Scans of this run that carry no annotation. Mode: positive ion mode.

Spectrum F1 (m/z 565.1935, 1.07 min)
pic 70.0655 / 8.6 | pic 136.0616 / 15.8 | pic 146.0602 / 21.0 | pic 188.0706 / 100.0 | pic 189.0737 / 9.4 |
pic 205.0468 / 8.5 | pic 205.0970 / 34.3

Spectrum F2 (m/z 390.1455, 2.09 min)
pic 105.0335 / 100.0 | pic 106.0368 / 8.0 | pic 123.0439 / 4.7 | pic 133.1011 / 5.3 | pic 141.0181 / 10.0 |
pic 179.0702 / 66.5 | pic 180.0736 / 7.4 | pic 193.1221 / 4.6 | pic 197.0807 / 43.7 | pic 198.0841 / 5.3 |
pic 228.0631 / 11.4

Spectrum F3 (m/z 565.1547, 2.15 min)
pic 295.0592 / 60.2 | pic 307.0592 / 37.6 | pic 325.0703 / 70.6 | pic 337.0701 / 48.9 | pic 349.0707 / 64.2 |
pic 361.0701 / 20.8 | pic 379.0811 / 100.0 | pic 380.0845 / 25.8 | pic 391.0811 / 57.5 | pic 397.0918 / 36.1 |
pic 409.0917 / 70.7 | pic 427.1022 / 60.4 | pic 433.0914 / 30.9 | pic 469.1130 / 27.9 | pic 481.1125 / 23.0 |
pic 499.1232 / 21.9 | pic 511.1228 / 43.4 | pic 529.1340 / 25.1

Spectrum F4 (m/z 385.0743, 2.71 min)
pic 86.0965 / 4.3 | pic 120.0805 / 4.8 | pic 151.0390 / 100.0 | pic 152.0424 / 7.9 | pic 201.0548 / 5.2 |
pic 341.1926 / 8.6

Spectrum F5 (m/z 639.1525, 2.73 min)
pic 119.0492 / 11.5 | pic 147.0441 / 13.7 | pic 175.0390 / 45.8 | pic 176.0427 / 4.3 | pic 181.0495 / 9.7 |
pic 207.0652 / 67.9 | pic 208.0686 / 7.5 | pic 331.0809 / 100.0 | pic 332.0842 / 18.7

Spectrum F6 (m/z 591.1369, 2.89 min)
pic 86.0964 / 4.1 | pic 117.0334 / 5.0 | pic 145.0284 / 36.4 | pic 151.0389 / 5.1 | pic 177.0546 / 95.2 |
pic 178.0580 / 8.4 | pic 181.0494 / 100.0 | pic 182.0531 / 7.8

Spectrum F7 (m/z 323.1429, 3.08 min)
pic 119.0491 / 4.8 | pic 147.0440 / 100.0 | pic 148.0474 / 10.0 | pic 159.0918 / 19.9 | pic 160.0758 / 11.8 |
pic 177.1022 / 23.8 | pic 323.1463 / 32.0

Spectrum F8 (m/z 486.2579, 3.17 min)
pic 145.0283 / 16.0 | pic 177.0546 / 100.0 | pic 178.0580 / 9.9 | pic 255.0649 / 49.1 | pic 256.0684 / 11.7 |
pic 265.1542 / 31.9 | pic 266.1575 / 4.8 | pic 441.2017 / 8.2

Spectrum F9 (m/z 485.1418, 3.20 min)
pic 140.0681 / 5.2 | pic 145.0284 / 8.0 | pic 177.0545 / 57.1 | pic 255.0649 / 100.0 | pic 256.0682 / 16.5 |
pic 265.1542 / 20.2 | pic 441.2016 / 6.5

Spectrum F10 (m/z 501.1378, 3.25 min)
pic 70.0655 / 4.3 | pic 85.0285 / 4.2 | pic 86.0967 / 6.1 | pic 109.0282 / 7.8 | pic 127.0389 / 40.9 |
pic 140.0679 / 5.9 | pic 145.0285 / 4.4 | pic 163.0390 / 43.8 | pic 164.0426 / 4.1 | pic 177.0544 / 18.6 |
pic 255.0649 / 100.0 | pic 256.0687 / 14.7

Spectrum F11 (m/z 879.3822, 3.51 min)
pic 70.0654 / 11.8 | pic 72.0811 / 4.9 | pic 109.0284 / 6.6 | pic 145.0284 / 22.7 | pic 177.0546 / 100.0 |
pic 178.0582 / 9.2 | pic 248.1281 / 5.1 | pic 291.0645 / 6.0 | pic 323.0910 / 27.7 | pic 324.0943 / 4.2 |
pic 411.1910 / 7.3 | pic 439.1863 / 17.2 | pic 615.2341 / 4.8

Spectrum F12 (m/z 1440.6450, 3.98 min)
pic 85.0285 / 5.0 | pic 97.0284 / 7.9 | pic 109.0284 / 100.0 | pic 110.0317 / 13.4 | pic 127.0389 / 26.3 |
pic 139.0389 / 6.1 | pic 141.0181 / 5.3 | pic 169.0496 / 31.3 | pic 170.0529 / 5.3 | pic 211.0601 / 4.2 |
pic 271.0809 / 4.3 | pic 331.1019 / 6.5

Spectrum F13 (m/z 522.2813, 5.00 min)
pic 86.0965 / 11.8 | pic 124.9998 / 5.5 | pic 184.0733 / 100.0 | pic 185.0768 / 26.6 | pic 186.0776 / 5.7

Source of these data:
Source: Mus musculus
Mass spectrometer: Q Exactive
Preparation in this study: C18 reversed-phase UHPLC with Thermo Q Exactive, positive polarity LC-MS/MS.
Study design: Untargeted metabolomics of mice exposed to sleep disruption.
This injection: method: C18 reversed-phase UHPLC, positive mode, Q Exactive; treatment: sleep disruption (group not specified); strain: C57BL/6N
Project: ONR MouseStudy
Repository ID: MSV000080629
